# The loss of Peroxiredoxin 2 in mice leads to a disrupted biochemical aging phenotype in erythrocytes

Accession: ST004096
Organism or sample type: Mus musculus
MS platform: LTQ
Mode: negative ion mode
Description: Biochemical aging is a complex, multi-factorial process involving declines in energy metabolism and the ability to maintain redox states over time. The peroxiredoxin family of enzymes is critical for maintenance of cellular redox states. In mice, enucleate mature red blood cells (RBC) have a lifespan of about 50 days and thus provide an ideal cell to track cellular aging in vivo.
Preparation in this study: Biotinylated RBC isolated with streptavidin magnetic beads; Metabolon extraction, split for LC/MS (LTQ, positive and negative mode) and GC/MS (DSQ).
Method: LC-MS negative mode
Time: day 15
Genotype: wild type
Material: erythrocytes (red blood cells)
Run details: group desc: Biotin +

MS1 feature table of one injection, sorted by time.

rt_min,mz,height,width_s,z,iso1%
2.35,383.2,8.4e3,2,1,22
2.35,339.4,1.5e3,4,-,-
2.35,365.2,1.3e3,7,-,-
2.36,329.2,1.7e3,5,-,-
2.36,311.5,1.5e3,5,-,-
2.36,484.5,1.3e3,2,-,-
2.38,250.5,3.3e3,3,1,19
2.39,295.2,2.0e3,4,-,-
2.39,485.1,1.3e3,4,-,-
2.40,315.0,1.3e3,7,-,-
2.41,221.1,1.8e3,5,-,-
2.41,246.4,1.5e3,5,-,-
2.43,206.1,3.5e3,2,-,-
2.43,252.9,2.9e3,3,-,-
2.43,373.4,1.6e3,2,-,-
2.43,238.2,3.8e3,2,-,-
2.43,312.5,2.2e3,9,-,-
2.44,558.8,3.8e3,3,-,-
2.44,560.9,2.0e3,2,-,-
2.44,356.8,1.7e3,5,-,-
2.44,265.2,1.4e3,6,-,-
2.45,356.5,1.5e3,4,-,-
2.46,144.3,4.3e3,17,-,-
2.46,417.3,1.4e3,3,-,-
2.46,416.5,1.3e3,8,-,-
2.46,330.6,2.2e3,20,-,-
2.46,400.2,1.7e3,5,-,-
2.47,126.2,1.1e4,2,-,-
2.47,298.3,1.8e3,7,-,-
2.47,286.5,1.4e3,14,-,-
2.47,412.8,1.3e3,2,-,-
2.48,272.2,3.6e3,3,-,-
2.48,271.3,3.0e3,29,-,-
2.49,120.3,3.3e3,7,-,-
2.49,273.1,2.2e3,4,-,-
2.49,315.9,1.9e3,3,-,-
2.49,247.0,1.7e3,10,-,-
2.49,413.9,1.3e3,2,-,-
2.49,216.2,1.7e3,4,-,-
2.49,314.6,1.7e3,5,-,-
